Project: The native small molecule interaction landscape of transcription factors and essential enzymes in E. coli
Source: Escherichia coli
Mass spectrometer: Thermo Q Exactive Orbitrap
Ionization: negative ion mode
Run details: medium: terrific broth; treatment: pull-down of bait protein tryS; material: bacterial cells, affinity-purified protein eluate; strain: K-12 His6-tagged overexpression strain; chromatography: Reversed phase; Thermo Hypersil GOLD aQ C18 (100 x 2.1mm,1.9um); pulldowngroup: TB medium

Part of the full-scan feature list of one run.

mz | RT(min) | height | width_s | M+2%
165.040 | 8.33 | 2.0e6 | 6 | -
251.059 | 8.33 | 6.6e5 | 6 | -
149.008 | 8.33 | 6.1e5 | 6 | -
268.090 | 8.33 | 2.7e5 | 5 | -
194.071 | 8.33 | 2.4e5 | 6 | -
269.087 | 8.33 | 2.3e5 | 4 | -
166.039 | 8.33 | 2.1e5 | 6 | -
1161.706 | 8.39 | 2.6e5 | 5 | -
205.159 | 8.41 | 5.8e6 | 5 | -
897.549 | 8.41 | 1.2e6 | 5 | 17
941.575 | 8.41 | 1.2e6 | 5 | -
853.523 | 8.41 | 1.2e6 | 5 | -
985.601 | 8.41 | 1.1e6 | 5 | 21
1029.628 | 8.41 | 8.6e5 | 5 | -
809.497 | 8.41 | 7.9e5 | 5 | -
1073.653 | 8.41 | 5.6e5 | 6 | -
765.470 | 8.41 | 5.0e5 | 5 | -
297.046 | 8.41 | 4.2e5 | 6 | -
1117.680 | 8.41 | 3.8e5 | 6 | -
343.303 | 8.41 | 1.4e5 | 35 | -
329.288 | 8.43 | 1.3e7 | 43 | 4
327.308 | 8.43 | 1.2e7 | 27 | 3
336.327 | 8.43 | 1.5e6 | 11 | -
357.283 | 8.43 | 3.6e5 | 29 | -
345.283 | 8.43 | 3.4e5 | 33 | -
401.327 | 8.43 | 2.1e5 | 29 | -
301.165 | 8.43 | 1.8e5 | 8 | -
343.267 | 8.44 | 3.0e5 | 36 | -
388.278 | 8.50 | 5.0e5 | 42 | -
108.995 | 8.52 | 1.7e5 | 27 | -
387.275 | 8.56 | 2.1e6 | 35 | -
219.175 | 8.56 | 1.1e6 | 10 | -
150.988 | 8.58 | 8.4e5 | 67 | -
403.270 | 8.58 | 8.0e5 | 45 | -
391.234 | 8.58 | 4.7e5 | 47 | -
226.986 | 8.58 | 3.5e5 | 93 | -
481.302 | 8.58 | 2.9e5 | 70 | -
389.272 | 8.58 | 2.7e5 | 46 | -
449.221 | 8.58 | 2.5e5 | 46 | -
447.242 | 8.58 | 2.1e5 | 43 | -
714.508 | 8.58 | 1.5e5 | 24 | -
168.998 | 8.60 | 1.4e6 | 60 | -
329.251 | 8.60 | 8.4e5 | 50 | -
172.957 | 8.60 | 8.1e5 | 47 | -
688.492 | 8.60 | 6.8e5 | 24 | -
407.293 | 8.60 | 6.8e5 | 37 | -
154.946 | 8.60 | 5.6e5 | 45 | -
323.153 | 8.60 | 4.9e5 | 5 | -
152.967 | 8.60 | 2.5e5 | 57 | -
175.060 | 8.60 | 2.0e5 | 78 | -
327.236 | 8.60 | 1.8e5 | 46 | -
390.257 | 8.60 | 1.7e5 | 44 | -
463.238 | 8.60 | 1.6e5 | 38 | -
525.219 | 8.60 | 1.5e5 | 22 | -
339.326 | 8.64 | 3.7e5 | 6 | -
405.286 | 8.66 | 3.5e7 | 43 | 6
331.267 | 8.66 | 5.6e6 | 45 | 4
481.283 | 8.66 | 2.7e5 | 41 | -
437.240 | 8.66 | 2.5e5 | 29 | -
404.273 | 8.66 | 2.4e5 | 31 | -
467.286 | 8.66 | 2.0e5 | 41 | -
401.291 | 8.66 | 1.6e5 | 48 | -
359.298 | 8.66 | 1.3e5 | 34 | -
407.265 | 8.68 | 1.8e6 | 50 | -
167.019 | 8.68 | 9.9e5 | 60 | -
169.031 | 8.68 | 5.3e5 | 52 | -
404.309 | 8.68 | 5.0e5 | 44 | -
464.275 | 8.68 | 4.1e5 | 56 | -
449.294 | 8.68 | 3.4e5 | 52 | -
465.270 | 8.68 | 3.4e5 | 44 | -
419.265 | 8.68 | 3.1e5 | 35 | -
432.296 | 8.68 | 3.1e5 | 35 | -
419.301 | 8.68 | 2.9e5 | 43 | -
507.478 | 8.72 | 2.8e5 | 10 | -
239.059 | 8.74 | 6.0e5 | 7 | -
321.192 | 8.76 | 3.0e5 | 10 | -
403.306 | 8.77 | 2.0e6 | 42 | -
465.252 | 8.77 | 1.0e6 | 43 | -
480.306 | 8.77 | 9.0e5 | 52 | -
477.325 | 8.77 | 7.2e5 | 41 | -
389.254 | 8.77 | 5.5e5 | 101 | -
367.197 | 8.77 | 3.0e5 | 10 | -
467.231 | 8.77 | 2.1e5 | 51 | -
484.264 | 8.77 | 2.0e5 | 44 | -
395.389 | 8.77 | 1.8e5 | 8 | -
387.239 | 8.77 | 1.7e5 | 51 | -
265.261 | 8.77 | 1.6e5 | 22 | -
169.998 | 8.77 | 1.4e5 | 49 | -
186.113 | 8.79 | 1.5e5 | 411 | -
470.260 | 8.83 | 1.6e5 | 35 | -
697.291 | 8.87 | 5.6e6 | 5 | 11
681.296 | 8.87 | 3.8e6 | 5 | -
447.133 | 8.87 | 1.7e6 | 5 | -
671.267 | 8.87 | 1.0e6 | 5 | -
901.446 | 8.87 | 7.8e5 | 5 | -
1041.583 | 8.87 | 5.0e5 | 5 | -
291.144 | 8.87 | 1.6e5 | 88 | -
503.226 | 8.87 | 1.5e5 | 35 | -
479.304 | 8.91 | 2.6e6 | 55 | -
375.257 | 8.91 | 8.4e5 | 39 | -
